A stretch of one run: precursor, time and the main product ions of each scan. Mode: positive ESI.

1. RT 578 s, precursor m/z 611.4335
{"MZ": [611.434,423.368,424.372,609.474,115.114,173.156], "rel": [999,27,11,7,7,7]}

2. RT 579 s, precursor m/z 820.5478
{"MZ": [786.554,787.056,787.557,788.059,785.545,786.045,816.638,788.564,817.636], "rel": [999,900,467,174,110,65,53,42,35]}

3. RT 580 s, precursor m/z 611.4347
{"MZ": [611.435,423.369], "rel": [999,10]}

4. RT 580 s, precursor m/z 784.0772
{"MZ": [563.385,447.302,389.257,505.344,621.429,117.092,679.471,233.179,186.128,737.509,175.136,157.107,448.304,313.202,564.390,680.472,244.171,331.214,619.410,99.082,115.076,215.149,157.124,781.587,622.428,506.349,371.246], "rel": [999,957,914,895,795,786,575,562,554,504,459,434,343,304,295,270,253,244,231,229,225,217,215,213,203,188,185]}

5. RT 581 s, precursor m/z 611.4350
{"MZ": [611.435,423.370], "rel": [999,5]}

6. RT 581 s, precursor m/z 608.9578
{"MZ": [173.156,423.369,115.113,603.610,117.090,607.403,174.161,427.311,605.436,158.963], "rel": [999,979,524,244,224,206,200,196,196,187]}

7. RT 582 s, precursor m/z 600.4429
{"MZ": [173.157,115.113,317.182,369.268,174.161,429.290,597.437,226.953,597.477,371.249,231.202,311.223,387.278,445.321,158.967,598.486,485.357,59.053,117.092,81.033,185.135,598.405,597.941,372.246,600.439,427.316,543.395,255.162,318.183,561.392,115.079,596.931,487.332,157.128,101.098], "rel": [999,405,298,199,185,184,166,161,145,140,136,129,129,128,120,112,108,99,98,95,85,83,79,77,67,64,64,63,63,60,60,58,56,55,54]}

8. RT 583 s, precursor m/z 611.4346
{"MZ": [611.435], "rel": [999]}

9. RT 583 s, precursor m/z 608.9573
{"MZ": [173.157,115.113,231.199,117.092,487.337], "rel": [999,506,326,263,160]}

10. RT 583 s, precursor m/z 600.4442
{"MZ": [173.157,115.113,317.178,311.225,369.269,597.418,117.093,427.311,371.244,429.287,387.274,226.955,231.199,174.160,597.475,487.331,485.352,445.320,116.117,158.968,543.393,289.242,561.408,430.294,545.370,255.161,313.202,597.928,233.181,428.307,318.182,598.407,598.480,597.083], "rel": [999,453,336,241,214,200,193,192,189,177,160,149,148,137,131,128,126,115,102,99,97,79,76,69,68,67,62,62,61,60,58,57,57,55]}

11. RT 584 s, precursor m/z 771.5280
{"MZ": [771.529,226.955,769.444,769.945,362.934,769.544,749.025,563.383,117.094,748.530,447.305,621.428,158.966,369.359,679.468,430.921,768.524,389.254,735.511,115.082,387.234,505.343,386.392,294.940,503.336,341.202,87.048,233.176,755.729,561.357,750.027,227.960,506.348,661.463,175.136,736.540], "rel": [999,95,48,34,18,18,18,17,17,17,15,13,12,12,11,10,10,8,8,8,8,7,7,7,7,6,6,6,6,6,5,5,5,5,5,5]}

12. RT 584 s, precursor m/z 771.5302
{"MZ": [771.529,226.956,769.445,769.949,362.932,769.533,749.033,748.533,563.383,769.607,389.259,505.337,768.539,768.036,369.361,621.430,679.459,158.964,115.077,737.519,386.379,756.722,430.919,769.026,387.239,680.477,750.046,769.679,735.494,447.298,294.944,769.282], "rel": [999,96,56,33,20,19,17,17,16,16,14,14,14,12,11,11,11,10,10,9,9,9,8,8,8,6,6,6,6,6,6,5]}

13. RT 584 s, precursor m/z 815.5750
{"MZ": [815.574,786.554,813.473,787.051,813.957,813.585,447.302,785.550,505.342,186.127,117.093,226.954,786.043,563.387,795.553,389.253,621.425], "rel": [999,32,17,16,13,10,9,9,8,7,7,7,5,5,5,5,5]}

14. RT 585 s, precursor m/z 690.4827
{"MZ": [690.483,226.955,158.968,216.925,611.434,687.461,688.464,687.539,688.547,90.980,688.792,580.770,352.906,669.436], "rel": [999,118,79,79,53,47,43,35,30,26,23,22,22,20]}

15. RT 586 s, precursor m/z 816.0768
{"MZ": [816.076,814.569,447.299,814.487,563.384,679.469,786.562,621.429,505.341,813.970], "rel": [999,53,8,8,8,8,7,7,6,6]}

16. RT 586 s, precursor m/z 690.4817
{"MZ": [690.482,226.954,216.927,687.546,687.486,688.531,611.426,688.468,611.942,688.791,362.933,158.965,687.968], "rel": [999,136,71,57,51,44,39,38,37,23,22,21,16]}

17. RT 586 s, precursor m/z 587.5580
{"MZ": [587.556,233.119,226.957,585.427,585.477,518.406,585.880,519.267,322.873,390.860,558.027,517.404,80.949,216.929,90.980], "rel": [999,55,51,48,47,37,27,26,25,25,25,24,23,23,23]}

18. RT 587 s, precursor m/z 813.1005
{"MZ": [505.343,563.384,621.427,117.092,447.296,389.256,186.127,175.136,679.469,737.515,215.151,157.107,233.180,331.212,795.552,680.471,622.429,115.078,506.350,564.389,291.221,226.955,809.557,445.289,738.525,796.566,811.590,503.332,811.509], "rel": [999,852,722,702,660,643,630,606,596,498,436,333,318,313,304,258,241,238,235,230,203,197,197,189,182,178,176,174,173]}

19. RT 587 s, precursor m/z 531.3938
{"MZ": [531.396,90.979,529.378,158.965,226.952], "rel": [999,91,85,63,50]}

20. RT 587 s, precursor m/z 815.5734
{"MZ": [815.574,563.383,621.425,679.469,447.301,505.341], "rel": [999,7,6,6,6,5]}

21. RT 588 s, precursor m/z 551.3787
{"MZ": [551.380,549.429,308.911,549.380,447.299,548.376,448.299,371.247], "rel": [999,9,8,7,7,7,6,5]}

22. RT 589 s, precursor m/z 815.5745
{"MZ": [815.574,563.385,447.299,621.424,505.342,737.518], "rel": [999,7,7,6,6,5]}

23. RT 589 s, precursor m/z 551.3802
{"MZ": [551.380,389.253,447.300,549.421,218.923], "rel": [999,9,8,7,6]}

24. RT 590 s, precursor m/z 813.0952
{"MZ": [505.341,389.256,621.425,679.472,447.299,563.385,737.511,117.093,186.128,157.106,175.136,795.560,622.427,233.178,680.471,215.149,506.346,157.124,561.369,738.516,564.390,796.562,331.213,99.082,778.531,115.078,387.243,244.167,810.522], "rel": [999,979,974,840,832,745,741,651,651,508,478,463,383,370,346,342,340,330,240,240,238,233,228,226,213,209,192,188,186]}

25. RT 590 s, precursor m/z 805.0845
{"MZ": [117.093,447.299,505.343,389.257,563.385,621.431,737.516,679.471,795.553,175.136,115.076,233.180,157.105,801.558,157.124,186.128,506.343,331.212,99.082,313.206,801.053,448.302,802.047,564.392,226.956,619.412,680.472,503.330,429.288,371.246,390.257,622.427,677.455,561.370,738.518,735.500], "rel": [999,840,794,725,612,601,532,525,516,498,368,361,354,354,331,291,288,286,276,266,243,239,238,212,210,205,197,181,171,169,163,146,146,134,133,126]}

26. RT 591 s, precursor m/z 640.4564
{"MZ": [640.457,637.452,638.464,637.958,638.953,173.157], "rel": [999,19,10,9,8,7]}

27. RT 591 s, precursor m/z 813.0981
{"MZ": [447.300,563.385,679.470,505.341,621.429,389.256,175.136,117.093,737.514,795.554,157.106,186.127,622.431,331.216,157.125,215.150,244.170,506.346,115.077,503.327,313.201,233.178,564.387,680.477,738.515,99.084,448.301,796.560,735.494,619.411], "rel": [999,963,943,941,890,820,760,728,677,498,483,433,410,337,328,316,311,306,301,293,277,266,262,259,255,253,238,229,213,207]}

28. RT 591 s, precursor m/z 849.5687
{"MZ": [816.077,815.575,816.578,817.078,815.068,814.568,817.583], "rel": [999,996,539,185,89,88,42]}

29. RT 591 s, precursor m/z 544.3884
{"MZ": [261.150,389.259,447.304,262.153,438.297,505.345,409.273,380.254,541.357,544.391,216.925,351.226,175.136,313.207,467.815,467.320,438.804,226.955,158.967,541.429,387.240,380.757,270.986,351.729,184.891,371.240,117.092,429.287,342.224], "rel": [999,316,206,164,164,149,143,139,129,114,110,108,98,90,86,86,82,79,78,77,73,72,70,65,65,61,60,56,55]}

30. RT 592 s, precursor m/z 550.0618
{"MZ": [547.429,547.370,389.257,158.968,447.296,505.350,240.921,506.359], "rel": [999,689,604,599,519,515,445,430]}

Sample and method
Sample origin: Homo sapiens
MS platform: impact
Material: feces
Clinical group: healthy
Method: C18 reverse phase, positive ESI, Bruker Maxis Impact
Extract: methanol-water (1:1)
Title: SEED Grants - - Fecal
Tags: GNPS, SEED Grants, Metabolomics, Fecal
MassIVE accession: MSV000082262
